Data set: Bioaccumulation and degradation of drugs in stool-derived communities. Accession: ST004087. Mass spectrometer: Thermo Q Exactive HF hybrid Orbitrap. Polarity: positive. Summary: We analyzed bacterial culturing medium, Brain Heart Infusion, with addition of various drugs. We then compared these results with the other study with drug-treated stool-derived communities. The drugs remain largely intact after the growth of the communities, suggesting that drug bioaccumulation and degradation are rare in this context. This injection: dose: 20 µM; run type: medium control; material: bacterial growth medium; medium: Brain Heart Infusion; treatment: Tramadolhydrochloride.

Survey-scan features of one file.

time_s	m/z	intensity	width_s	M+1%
42	217.977	2.0e6	9	-
42	204.087	1.4e6	2	-
42	172.097	1.4e6	4	-
42	188.092	1.2e6	5	-
42	241.082	8.4e5	2	-
42	236.963	4.1e6	5	-
42	229.155	2.8e6	4	-
42	233.096	9.9e5	3	-
42	239.139	9.6e5	5	-
42	223.989	7.1e5	7	-
42	147.007	1.6e6	6	-
42	201.976	9.3e5	3	-
42	195.113	5.3e5	4	-
43	168.063	3.1e6	2	-
43	128.071	3.0e6	5	-
43	213.102	1.4e6	3	-
43	328.223	4.6e5	3	-
43	122.097	3.5e6	3	-
43	208.097	1.8e6	4	-
43	236.095	1.8e6	5	-
43	301.176	6.4e5	3	-
43	218.976	6.4e5	5	-
44	173.129	4.6e6	5	-
44	227.139	4.5e6	6	16
44	88.112	3.3e6	5	-
44	128.514	2.3e6	7	-
44	241.170	1.9e6	6	-
44	220.976	1.6e6	7	-
44	201.123	1.5e6	6	-
44	263.999	1.2e6	2	-
44	198.113	1.1e6	7	-
44	309.156	1.1e6	4	-
44	221.968	1.0e6	7	-
44	237.123	1.0e6	2	-
44	199.975	9.8e5	3	-
44	296.135	9.5e5	6	-
44	282.145	7.9e5	3	-
44	331.915	7.6e5	2	-
44	358.234	7.1e5	2	-
44	176.118	4.5e5	3	-
44	117.006	2.3e6	6	-
44	114.055	2.1e6	6	-
44	259.165	1.5e6	10	-
44	511.256	1.1e6	5	-
44	196.058	8.5e5	2	-
44	177.102	8.2e5	5	-
44	171.149	7.6e5	7	-
44	132.066	6.6e5	2	-
44	195.157	3.9e5	5	-
44	156.066	3.1e6	3	-
44	260.976	6.3e5	3	-
44	143.959	3.9e5	4	-
45	184.986	3.1e6	18	8
45	174.076	2.0e6	3	-
45	439.132	5.0e5	2	-
45	159.113	1.5e6	7	-
45	328.915	1.2e6	10	-
45	247.108	7.3e5	4	-
45	212.092	6.4e5	5	-
45	224.139	4.3e5	3	-
45	201.069	3.6e5	4	-
46	227.154	4.4e6	6	20
46	291.155	2.1e6	4	-
46	139.988	1.3e6	14	-
46	111.020	9.4e5	16	-
46	359.266	9.0e5	4	-
46	109.076	6.4e5	6	-
46	292.227	6.1e5	4	-
46	365.903	5.2e5	4	-
46	113.071	4.6e5	4	-
46	241.118	3.9e5	3	-
46	345.079	3.8e5	2	-
46	102.055	3.5e5	4	-
46	158.081	2.3e6	5	-
46	252.123	8.3e5	4	-
46	184.097	6.9e5	4	-
46	163.087	6.8e5	5	-
46	287.889	6.5e5	4	-
46	95.061	5.4e5	7	-
46	164.136	5.1e5	6	-
46	180.102	1.2e6	3	-
46	70.066	8.0e5	9	-
46	269.114	5.8e5	2	-
46	169.977	3.5e5	4	-
47	138.995	2.3e6	15	-
47	176.092	2.2e6	2	-
47	317.030	1.5e6	4	16
47	261.145	1.3e6	8	-
47	211.126	1.1e6	6	-
47	166.098	9.9e5	7	-
47	358.057	8.9e5	4	-
47	291.134	8.8e5	7	-
47	280.181	6.5e5	4	-
47	246.134	6.2e5	5	-
47	211.144	5.5e5	6	-
47	112.076	5.0e5	5	-
47	283.165	4.6e5	4	-
47	111.056	4.6e5	3	-
47	253.118	4.1e5	5	-
47	270.181	3.5e5	4	-
47	257.150	2.3e6	4	-
47	197.092	1.8e6	3	-
47	245.150	1.7e6	7	-
47	336.189	1.3e6	6	-
47	271.165	1.2e6	6	-
47	441.271	1.2e6	4	18
47	255.134	1.1e6	5	-
47	238.107	1.1e6	6	-
47	279.133	7.6e5	2	-
47	234.133	7.2e5	2	-
47	327.155	6.6e5	2	-
47	425.973	5.5e5	4	-
47	254.150	5.0e5	2	-
47	434.196	4.6e5	2	-
47	192.077	4.5e5	5	-
47	319.140	4.5e5	2	-
47	255.170	4.4e5	3	-
47	214.127	4.4e5	4	-
47	171.113	4.4e5	6	-
47	285.145	4.3e5	5	-
47	455.287	4.2e5	5	-
47	293.148	4.2e5	5	-
47	214.107	3.9e5	4	-
47	335.033	3.7e5	2	-
47	164.082	3.7e5	2	-
48	110.020	4.4e6	27	-
48	344.218	2.6e6	11	-
48	110.065	2.1e6	4	-
48	130.086	2.0e6	5	-
48	168.113	1.8e6	3	-
48	437.117	1.4e6	4	-
48	423.104	9.5e5	2	-
48	210.112	8.6e5	4	-
48	194.104	7.5e5	4	-
48	396.213	5.6e5	4	-
48	123.097	5.1e5	3	-
48	230.102	5.0e5	2	-
48	153.102	4.7e5	2	-
48	287.197	4.2e5	4	-
48	473.117	3.7e5	3	-
48	321.069	1.0e6	4	-
48	98.512	2.4e6	28	-
49	113.964	1.8e6	23	-
49	247.189	8.4e5	6	-
49	113.035	1.0e6	4	-
49	340.060	1.0e6	4	-
49	200.996	9.1e5	11	-
49	188.120	8.0e5	8	-
50	66.300	3.9e6	8	-
50	180.990	1.9e6	12	-
50	249.173	1.7e6	8	-
50	480.154	1.3e6	4	-
50	129.066	7.8e5	4	-
50	212.111	7.2e5	2	-
50	121.066	5.6e5	3	-
50	246.185	4.5e6	7	-
50	197.111	3.3e6	6	-
50	159.969	2.1e6	13	-
50	299.033	1.8e6	5	-
50	398.022	1.5e6	5	-
50	328.059	1.4e6	7	-
50	277.140	1.2e6	4	-
50	280.038	1.1e6	4	-
50	192.069	8.9e5	7	-
50	135.045	7.9e5	5	-
50	509.181	1.2e6	6	-
50	326.044	1.2e6	3	-
50	115.087	1.1e6	6	-
50	74.525	8.7e5	6	-
50	130.159	7.6e5	6	-
50	143.082	7.3e5	4	-
50	224.012	6.7e5	8	-
51	477.244	1.7e6	3	-
51	157.097	4.5e6	4	-
51	285.016	1.4e6	4	-
51	177.139	1.2e6	9	-
51	265.412	1.2e6	2	-
51	266.091	1.1e6	2	-
51	466.140	1.1e6	4	-
51	105.070	1.0e6	7	-
51	79.035	9.6e5	4	-
52	136.062	4.8e6	6	-
52	99.056	2.2e6	5	-
52	116.144	1.3e6	14	-
52	245.095	1.1e6	3	-
52	265.403	4.0e6	6	-
52	262.997	3.6e6	5	-
52	323.080	2.0e6	5	-
52	252.150	1.7e6	6	-
52	268.165	1.4e6	6	-
52	223.181	8.4e5	6	-
52	209.129	8.1e5	2	-
53	118.065	2.1e6	29	-
53	183.989	1.3e6	14	-
53	97.969	1.1e6	9	-
53	524.180	1.1e6	4	-
53	455.261	1.1e6	3	-
53	74.523	1.0e6	6	-
53	152.071	1.1e6	11	-
53	491.260	6.8e5	3	-
53	257.165	1.4e6	8	-
53	233.104	9.9e5	5	-
53	171.149	7.8e5	4	-
53	268.118	7.1e5	3	-
53	127.050	5.7e5	4	-
54	243.148	3.7e6	8	-
54	264.227	3.5e6	7	-
54	264.160	2.8e6	6	-
54	470.261	1.8e6	4	-
54	283.108	7.4e5	8	-
54	131.082	1.5e6	6	-
54	539.239	7.2e5	2	-
54	113.108	6.5e5	4	-
54	539.179	6.5e5	3	-
54	183.095	2.9e6	5	-
54	264.165	2.8e6	4	-
54	170.081	1.7e6	7	-
54	265.275	1.3e6	3	-
54	238.118	7.1e5	5	-
55	338.080	2.5e6	5	-
55	274.119	1.2e6	2	-
55	223.989	7.1e5	5	-
55	114.055	2.4e6	7	-
55	201.991	8.5e5	4	-
55	245.092	7.6e5	4	-
56	282.119	2.2e6	6	-
56	238.134	1.8e6	8	-
56	342.075	7.3e5	5	-
56	538.195	5.7e5	5	-
56	328.177	5.3e5	4	-
56	385.244	5.2e5	2	-
56	120.048	4.1e5	17	-
56	61.040	4.5e6	5	-
56	210.114	9.2e5	4	-
56	199.087	8.1e5	8	-
57	70.066	4.4e5	14	-
57	204.087	3.6e6	6	-
57	197.129	3.5e6	11	-
57	116.071	3.5e6	7	8
57	261.127	3.4e6	10	-
57	258.074	8.2e5	4	-
57	223.144	8.2e5	5	-
57	271.165	6.8e5	6	-
57	200.139	6.7e5	6	-
57	175.123	6.4e5	5	-
57	215.070	6.0e5	4	-
57	168.066	5.6e5	6	-
57	164.071	4.6e5	5	-
57	334.187	4.1e5	4	-
57	196.097	4.1e5	3	-
57	326.044	3.9e5	8	-
57	469.228	3.7e5	2	-
57	182.081	3.1e6	6	11
57	226.069	2.3e6	5	-
57	209.165	2.0e6	12	-
57	315.064	1.3e6	4	-
57	144.102	9.8e5	8	-
57	249.135	9.3e5	9	-
57	129.066	8.7e5	6	-
57	227.139	8.6e5	10	-
57	192.088	8.4e5	4	-
57	139.123	7.9e5	17	-
57	228.124	6.6e5	13	-
57	255.134	6.2e5	10	-
57	493.148	5.7e5	2	-
57	369.165	3.6e5	11	-
58	294.118	3.4e6	5	14
58	158.118	1.3e6	8	-
58	244.153	1.0e6	9	-
58	202.107	8.7e5	4	-
58	485.277	6.4e5	4	-
58	270.095	5.5e5	8	-
58	483.243	5.3e5	3	-
58	267.001	4.0e5	2	-
58	472.138	3.6e5	2	-
58	300.192	1.5e6	6	-
58	200.092	1.1e6	8	-
58	259.165	1.1e6	13	-
58	249.124	1.0e6	8	-
58	515.180	1.0e6	3	-
58	265.001	9.1e5	4	-
58	103.131	6.8e5	24	-
58	128.071	6.0e5	32	-
58	162.076	5.9e5	4	-
58	306.027	4.3e5	2	-
58	205.090	3.5e5	3	-
58	198.132	3.5e5	6	-
58	190.107	3.3e6	6	11
58	154.990	1.9e6	7	-
58	414.096	1.1e6	5	-
58	151.042	8.4e5	4	-
58	483.293	8.0e5	6	-
58	144.066	6.7e5	9	-
58	133.032	6.6e5	4	-
58	314.207	5.1e5	8	-
58	313.176	4.5e5	5	-
58	200.165	3.9e5	21	-
58	249.145	3.5e5	4	-
59	280.106	2.1e6	10	-
59	85.040	1.4e6	6	-
59	205.064	1.1e6	8	-
59	100.040	5.8e5	3	-
59	455.123	4.8e5	7	-
59	250.967	6.6e5	6	-
59	233.059	6.4e5	6	-
59	345.038	6.0e5	5	-
59	254.150	5.9e5	6	-
59	60.538	5.7e5	7	-
59	470.170	5.0e5	4	-
59	373.245	4.7e5	8	-
59	262.130	3.9e5	5	-
59	110.060	3.7e5	12	-
60	255.006	4.2e6	6	-
60	356.218	3.9e6	6	19
60	213.980	3.1e6	5	-
60	287.208	1.9e6	8	-
60	398.065	1.5e6	6	23
60	505.275	1.3e6	5	20
60	157.097	1.0e6	7	-
60	174.076	8.8e5	7	-
60	60.537	8.4e5	7	-
60	231.990	7.1e5	6	-
60	413.112	6.3e5	4	-
60	378.201	6.1e5	8	-
60	371.054	6.1e5	4	-
60	173.092	5.7e5	6	-
60	280.191	3.8e5	4	-
60	401.276	3.6e5	4	-
60	357.038	1.8e6	6	18
60	268.118	7.2e5	6	-
60	146.081	6.1e5	7	-
60	164.074	5.5e5	4	-
60	107.061	5.0e5	7	-
60	353.188	4.0e5	7	-
61	129.102	2.3e6	6	-
61	231.134	1.6e6	8	-
61	224.118	1.1e6	7	-
61	291.994	1.0e6	6	-
61	265.192	1.0e6	6	19
61	269.150	8.6e5	6	-
61	163.087	8.3e5	9	-
61	250.180	7.6e5	6	-
61	289.176	7.3e5	10	-
61	268.166	6.5e5	9	-
61	257.007	5.9e5	4	-
61	154.159	5.7e5	6	-
61	449.217	5.5e5	8	-
61	144.138	5.1e5	4	-
61	273.017	4.6e5	6	-
61	285.017	4.3e5	7	-
61	169.080	2.6e6	6	-
61	433.242	2.6e6	9	-
61	257.150	2.2e6	11	-
61	298.116	1.4e6	9	-
61	277.138	1.3e6	8	-
61	456.318	1.1e6	6	33
61	386.065	7.4e5	6	-
61	223.108	6.6e5	6	-
61	274.176	6.3e5	12	-
61	368.159	5.1e5	7	-
61	375.261	4.5e5	7	-
61	362.192	4.0e5	6	-
61	390.203	4.0e5	10	-
61	372.064	3.7e5	4	-
61	429.261	3.5e5	7	-
61	259.108	1.2e6	8	-
61	216.143	5.6e5	8	-
61	243.113	4.6e5	12	-
61	472.313	3.7e5	8	-
62	146.118	2.4e6	4	-
62	277.118	1.8e6	5	18
62	465.107	7.4e5	3	-
62	154.050	5.7e5	5	-
62	197.092	3.3e6	8	12
62	140.071	2.4e6	16	-
62	449.237	2.0e6	9	23
62	352.184	1.8e6	10	-
62	139.050	1.5e6	4	-
62	184.097	1.2e6	5	-
62	345.166	9.3e5	8	-
62	212.128	7.7e5	9	-
62	188.092	7.2e5	4	-
62	217.118	7.2e5	8	-
62	165.102	5.4e5	25	-
62	241.118	5.0e5	9	-
62	465.211	4.0e5	9	-
62	367.148	3.6e5	5	-
63	215.139	4.9e6	10	-
63	195.113	7.5e5	8	-
63	283.129	5.0e5	8	-
63	205.097	4.2e5	5	-
63	299.160	4.1e5	10	-
63	127.087	3.9e5	9	-
63	296.159	3.8e5	6	-
63	245.150	2.1e6	12	12
63	331.206	1.9e6	12	-
63	236.101	9.8e5	6	-
63	128.107	9.4e5	11	-
63	228.087	6.9e5	7	-
63	522.165	4.5e5	3	-
